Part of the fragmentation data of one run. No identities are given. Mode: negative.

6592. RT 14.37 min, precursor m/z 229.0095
229.009 <1.00>

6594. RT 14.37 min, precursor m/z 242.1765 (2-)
61.005 <0.03> 92.995 <0.02> 181.159 <0.30> 198.186 <0.02> 222.999 <0.02> 224.165 <0.06> 225.150 <0.51> 242.176 <1.00>

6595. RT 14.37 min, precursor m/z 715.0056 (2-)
152.995 <0.27> 160.188 <0.06> 160.599 <0.06> 236.710 <0.06> 255.233 <0.99> 256.235 <0.13> 279.237 <0.06> 280.239 <0.06> 281.249 <1.00> 282.252 <0.25> 307.265 <0.41> 308.268 <0.09> 391.228 <0.10> 632.947 <0.07> 704.301 <0.06>

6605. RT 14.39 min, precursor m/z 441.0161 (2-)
50.223 <0.04> 56.278 <0.04> 61.003 <0.10> 70.882 <0.04> 99.166 <0.04> 183.139 <0.04> 242.306 <0.05> 302.185 <0.06> 441.016 <1.00>

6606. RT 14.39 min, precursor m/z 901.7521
73.912 <0.32> 75.927 <0.35> 99.868 <0.37> 149.022 <0.35> 217.937 <1.00> 255.759 <0.33> 356.699 <0.47> 538.560 <0.43> 567.237 <0.41>

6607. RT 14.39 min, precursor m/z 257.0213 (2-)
61.009 <0.17> 64.660 <0.09> 83.992 <0.09> 96.561 <0.08> 115.528 <0.09> 139.794 <0.09> 140.995 <0.12> 213.013 <1.00> 216.989 <0.34> 219.845 <0.18> 221.841 <0.37> 228.989 <0.24> 236.994 <0.21>

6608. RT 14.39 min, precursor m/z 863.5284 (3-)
844.073 <1.00>

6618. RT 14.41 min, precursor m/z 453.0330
69.914 <0.06> 143.011 <0.20> 192.919 <0.06> 213.014 <0.48> 342.404 <0.06> 403.858 <0.07> 453.034 <1.00>

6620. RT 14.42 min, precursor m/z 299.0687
213.014 <0.09> 217.192 <0.22> 232.984 <0.06> 238.993 <0.12> 253.253 <0.09> 257.021 <1.00> 278.985 <0.65> 299.069 <0.53>

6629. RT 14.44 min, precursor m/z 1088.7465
143.118 <0.56> 144.102 <0.28> 153.101 <0.28> 155.082 <0.94> 169.098 <0.30> 186.124 <0.56> 197.129 <1.00> 212.101 <0.35> 256.203 <0.49> 290.091 <0.39> 614.428 <0.33> 893.634 <0.41> 1088.752 <0.65>

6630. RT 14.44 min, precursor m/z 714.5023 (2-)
112.374 <0.05> 151.843 <0.05> 152.995 <0.23> 172.120 <0.05> 190.375 <0.06> 197.909 <0.06> 217.313 <0.22> 255.233 <1.00> 256.237 <0.15> 279.233 <0.25> 281.249 <0.92> 282.252 <0.13> 283.266 <0.06> 307.264 <0.38> 308.269 <0.08> 391.225 <0.12> 565.038 <0.07> 658.184 <0.06>

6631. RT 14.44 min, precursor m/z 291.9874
61.004 <0.03> 228.025 <0.94> 291.987 <1.00>

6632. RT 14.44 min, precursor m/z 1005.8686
155.908 <0.82> 197.097 <0.73> 366.208 <0.97> 704.278 <0.89> 854.921 <1.00> 940.966 <0.93>

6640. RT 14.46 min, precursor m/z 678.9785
52.980 <0.05> 60.086 <0.04> 61.007 <0.11> 61.010 <0.05> 83.113 <0.04> 166.992 <1.00> 302.189 <0.14> 314.987 <0.18> 530.677 <0.05> 678.978 <0.11>

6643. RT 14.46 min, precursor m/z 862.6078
61.008 <1.00> 61.011 <0.44> 213.014 <0.91> 352.730 <0.41> 725.850 <0.55>

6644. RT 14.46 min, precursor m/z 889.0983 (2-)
130.374 <0.10> 199.169 <0.10> 227.201 <1.00> 228.204 <0.13> 652.890 <0.15> 766.998 <0.14> 889.088 <0.30> 1423.716 <0.11>

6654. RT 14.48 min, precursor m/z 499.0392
61.008 <0.24> 206.882 <0.11> 213.015 <0.20> 290.988 <0.12> 453.033 <1.00>

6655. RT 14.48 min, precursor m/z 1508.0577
133.252 <0.21> 140.217 <0.24> 152.995 <0.41> 279.234 <1.00> 314.299 <0.29> 339.328 <0.64> 415.227 <0.36> 711.446 <0.40>

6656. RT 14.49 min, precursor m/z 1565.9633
153.652 <0.27> 213.971 <0.29> 302.240 <1.00> 549.164 <0.34> 711.455 <0.36> 1249.602 <0.32>

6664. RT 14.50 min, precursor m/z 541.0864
61.008 <0.07> 195.023 <0.11> 213.014 <0.85> 213.037 <0.04> 231.025 <0.04> 257.005 <0.07> 302.245 <0.04> 497.096 <1.00>

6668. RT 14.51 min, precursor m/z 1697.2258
167.788 <0.54> 171.260 <0.56> 193.384 <0.47> 238.503 <0.55> 443.560 <0.50> 466.221 <1.00> 570.603 <0.57> 701.038 <0.57> 713.061 <0.89> 1312.042 <0.62>

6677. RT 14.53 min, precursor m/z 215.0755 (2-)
50.800 <0.11> 61.003 <0.23> 116.994 <0.14> 125.435 <0.12> 125.872 <0.35> 128.995 <0.37> 153.128 <0.21> 157.863 <0.19> 166.992 <0.55> 167.011 <0.16> 194.988 <1.00> 195.005 <0.18>

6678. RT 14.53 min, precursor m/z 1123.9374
78.958 <0.97> 168.042 <0.71> 216.028 <0.78> 246.887 <0.16> 249.088 <0.17> 283.266 <1.00> 302.195 <0.20> 779.643 <0.50>

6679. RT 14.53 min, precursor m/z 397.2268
61.002 <0.13> 61.005 <0.11> 86.970 <0.08> 90.949 <0.07> 96.959 <0.33> 186.969 <0.08> 302.238 <0.13> 376.986 <0.12> 397.227 <1.00>

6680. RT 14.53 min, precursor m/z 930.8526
83.874 <0.63> 90.915 <0.52> 93.088 <0.56> 143.811 <0.52> 183.943 <0.74> 255.231 <1.00> 282.233 <0.70> 666.144 <0.56>

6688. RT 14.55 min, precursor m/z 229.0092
229.009 <1.00>

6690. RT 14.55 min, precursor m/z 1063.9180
78.958 <0.85> 168.043 <0.40> 281.248 <0.17> 283.265 <1.00> 294.014 <0.15> 302.189 <0.37> 706.226 <0.27> 779.645 <0.41> 984.747 <0.16>

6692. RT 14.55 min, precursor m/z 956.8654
281.250 <1.00> 363.436 <0.74> 419.046 <0.60> 469.460 <0.67> 527.484 <0.62>

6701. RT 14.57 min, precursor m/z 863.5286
61.004 <0.67> 61.007 <0.36> 113.071 <0.35> 162.876 <0.34> 213.014 <1.00> 338.334 <0.37> 405.259 <0.40> 589.350 <0.38>

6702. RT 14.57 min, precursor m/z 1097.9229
78.958 <1.00> 109.973 <0.11> 168.042 <0.82> 174.088 <0.17> 219.844 <0.13> 255.232 <0.60> 283.264 <0.79> 302.187 <0.17> 704.105 <0.19> 753.628 <0.27> 781.656 <0.16> 1037.898 <0.18>

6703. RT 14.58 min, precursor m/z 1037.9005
78.958 <1.00> 168.042 <0.50> 255.232 <0.44> 283.265 <0.79> 302.230 <0.22> 355.289 <0.17> 363.195 <0.19> 449.794 <0.20> 551.049 <0.19> 585.527 <0.20> 753.617 <0.29> 781.646 <0.30>

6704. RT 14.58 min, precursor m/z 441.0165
96.959 <0.13> 420.990 <0.06> 441.016 <1.00>

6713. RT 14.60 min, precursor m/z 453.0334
68.905 <0.04> 143.011 <0.20> 213.014 <0.47> 217.937 <0.16> 239.012 <0.05> 386.337 <0.06> 453.035 <1.00>

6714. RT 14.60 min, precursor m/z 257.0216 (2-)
61.002 <0.14> 61.433 <0.07> 64.070 <0.06> 71.032 <0.06> 112.131 <0.06> 125.358 <0.07> 162.887 <0.08> 197.000 <0.06> 213.014 <1.00> 216.990 <0.35> 219.845 <0.10> 221.842 <0.18> 228.988 <0.10> 236.996 <0.15>

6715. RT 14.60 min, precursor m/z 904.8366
78.958 <0.71> 146.910 <0.42> 179.214 <0.42> 183.798 <0.46> 185.100 <0.43> 255.233 <1.00> 302.186 <0.83> 377.014 <0.52> 709.099 <0.63>

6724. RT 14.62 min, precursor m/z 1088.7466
93.934 <0.22> 101.071 <0.43> 115.087 <0.25> 129.102 <0.30> 143.118 <0.48> 155.082 <0.83> 168.043 <0.29> 186.124 <0.46> 197.129 <1.00> 252.772 <0.22> 256.202 <0.46> 257.159 <0.28> 283.263 <0.33> 302.235 <0.93> 319.113 <0.25> 433.735 <0.23> 679.060 <0.29> 893.604 <0.41> 1088.745 <0.42>

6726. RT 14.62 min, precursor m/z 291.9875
217.221 <0.04> 217.243 <0.05> 228.025 <1.00> 291.987 <0.98>

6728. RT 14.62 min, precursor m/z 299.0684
86.996 <0.04> 90.969 <0.04> 116.994 <0.06> 211.000 <0.06> 213.014 <0.10> 217.201 <0.16> 222.870 <0.05> 232.983 <0.08> 238.993 <0.07> 248.995 <0.05> 250.993 <0.05> 253.254 <0.07> 257.022 <1.00> 258.999 <0.07> 278.984 <0.72> 299.069 <0.40>

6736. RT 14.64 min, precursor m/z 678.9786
55.017 <0.06> 166.992 <1.00> 314.986 <0.23> 678.980 <0.19>

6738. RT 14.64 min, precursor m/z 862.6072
61.006 <0.65> 96.897 <0.34> 178.150 <0.39> 213.014 <1.00> 709.621 <0.44>

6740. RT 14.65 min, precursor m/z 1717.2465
122.943 <0.77> 135.502 <0.62> 137.797 <0.51> 713.466 <1.00>

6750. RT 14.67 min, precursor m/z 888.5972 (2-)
127.622 <0.14> 154.565 <0.12> 163.318 <0.11> 177.153 <0.11> 177.531 <0.11> 199.170 <0.19> 216.168 <0.11> 218.256 <0.34> 227.202 <1.00> 232.886 <0.12> 278.968 <0.11> 366.465 <0.11> 525.652 <0.14> 652.386 <0.19> 774.500 <0.17> 802.151 <0.12> 888.589 <0.37> 898.577 <0.22>

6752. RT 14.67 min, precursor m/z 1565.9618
145.103 <0.27> 167.786 <0.35> 209.009 <0.33> 212.085 <0.30> 228.218 <0.28> 302.241 <1.00> 328.859 <0.32> 361.012 <0.30> 711.218 <0.42>

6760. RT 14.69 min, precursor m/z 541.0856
61.008 <0.04> 195.023 <0.06> 213.014 <0.54> 257.005 <0.04> 497.096 <1.00>

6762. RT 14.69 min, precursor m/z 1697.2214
123.283 <0.93> 519.033 <1.00> 636.195 <0.93>

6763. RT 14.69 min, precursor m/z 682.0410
66.071 <0.32> 115.872 <0.36> 213.014 <0.54> 369.443 <0.34> 453.032 <1.00>

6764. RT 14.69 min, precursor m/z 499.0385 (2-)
53.341 <0.12> 60.878 <0.26> 73.144 <0.12> 83.730 <0.13> 155.355 <0.14> 213.014 <0.24> 215.259 <0.29> 215.284 <0.81> 438.983 <0.15> 453.033 <1.00> 462.857 <0.12> 484.973 <0.14>

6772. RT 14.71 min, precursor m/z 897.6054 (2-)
142.880 <0.34> 199.169 <0.34> 227.201 <1.00> 679.405 <0.33> 783.505 <0.38> 784.003 <0.35> 1012.112 <0.28> 1235.954 <0.33> 1533.071 <0.35>

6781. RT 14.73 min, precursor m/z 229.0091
229.009 <1.00>

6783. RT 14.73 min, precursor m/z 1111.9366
78.958 <0.41> 116.152 <0.37> 154.193 <0.38> 283.264 <0.68> 302.189 <1.00> 795.707 <0.37> 972.292 <0.41> 1084.848 <0.43>

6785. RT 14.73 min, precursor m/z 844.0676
61.000 <1.00> 190.792 <0.42> 283.316 <0.44> 529.585 <0.42> 814.246 <0.46>

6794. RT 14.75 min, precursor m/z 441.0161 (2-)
61.002 <0.06> 61.005 <0.05> 76.355 <0.03> 96.959 <0.08> 108.023 <0.04> 109.932 <0.03> 141.390 <0.04> 215.634 <0.06> 215.665 <0.07> 239.444 <0.04> 441.017 <1.00>

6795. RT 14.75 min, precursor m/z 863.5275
61.010 <0.84> 61.013 <0.65> 178.031 <0.47> 200.029 <0.55> 213.014 <1.00> 712.799 <0.83> 712.928 <0.75> 766.233 <0.51>

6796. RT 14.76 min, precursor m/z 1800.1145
126.275 <0.28> 135.636 <0.26> 170.071 <0.34> 203.186 <0.33> 206.981 <0.30> 216.476 <0.75> 216.501 <1.00> 245.900 <0.32> 309.952 <0.40> 444.276 <0.31> 965.644 <0.32> 977.487 <0.35>

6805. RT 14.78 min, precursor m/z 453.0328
61.011 <0.10> 87.990 <0.06> 143.010 <0.30> 187.859 <0.07> 199.884 <0.07> 213.014 <0.67> 224.160 <0.06> 258.870 <0.07> 348.250 <0.07> 453.036 <1.00>

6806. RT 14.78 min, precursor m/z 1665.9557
170.039 <0.96> 175.013 <0.96> 194.073 <0.90> 207.154 <0.96> 259.469 <1.00>

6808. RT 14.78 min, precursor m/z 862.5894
61.007 <0.66> 213.013 <1.00> 310.108 <0.37> 709.128 <0.55>

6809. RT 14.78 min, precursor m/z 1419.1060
302.246 <0.90> 500.915 <0.86> 534.645 <0.87> 709.177 <0.89> 709.308 <1.00> 1051.283 <0.79>

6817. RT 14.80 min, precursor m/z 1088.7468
75.913 <0.25> 143.118 <0.51> 144.102 <0.38> 155.082 <0.73> 157.134 <0.34> 169.097 <0.40> 186.124 <0.74> 197.129 <1.00> 256.203 <0.52> 320.948 <0.28> 893.614 <0.27> 932.655 <0.29> 1088.747 <0.51>

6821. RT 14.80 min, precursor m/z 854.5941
60.999 <1.00> 133.848 <0.50> 427.814 <0.50> 755.671 <0.70>

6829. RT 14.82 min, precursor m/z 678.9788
58.900 <0.04> 110.942 <0.04> 166.992 <1.00> 203.835 <0.04> 314.986 <0.12> 678.978 <0.19>

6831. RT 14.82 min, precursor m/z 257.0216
61.088 <0.07> 89.964 <0.07> 113.069 <0.07> 213.014 <1.00> 216.989 <0.29> 217.917 <0.10> 228.989 <0.14> 236.995 <0.15> 257.021 <0.54>

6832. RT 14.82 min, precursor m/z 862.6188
61.008 <0.48> 61.012 <1.00> 140.996 <0.39> 213.013 <0.91> 472.877 <0.45> 593.553 <0.52> 713.167 <0.77> 798.070 <0.45>

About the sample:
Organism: Mus musculus
Instrument: Thermo Q Exactive HF-X Orbitrap
Genotype: p53 K316P mutant
Method: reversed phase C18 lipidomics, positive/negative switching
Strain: C57BL/6J
Extract: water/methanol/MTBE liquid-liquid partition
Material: liver
This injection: experimental factor(s): p53 K316P m/m
Data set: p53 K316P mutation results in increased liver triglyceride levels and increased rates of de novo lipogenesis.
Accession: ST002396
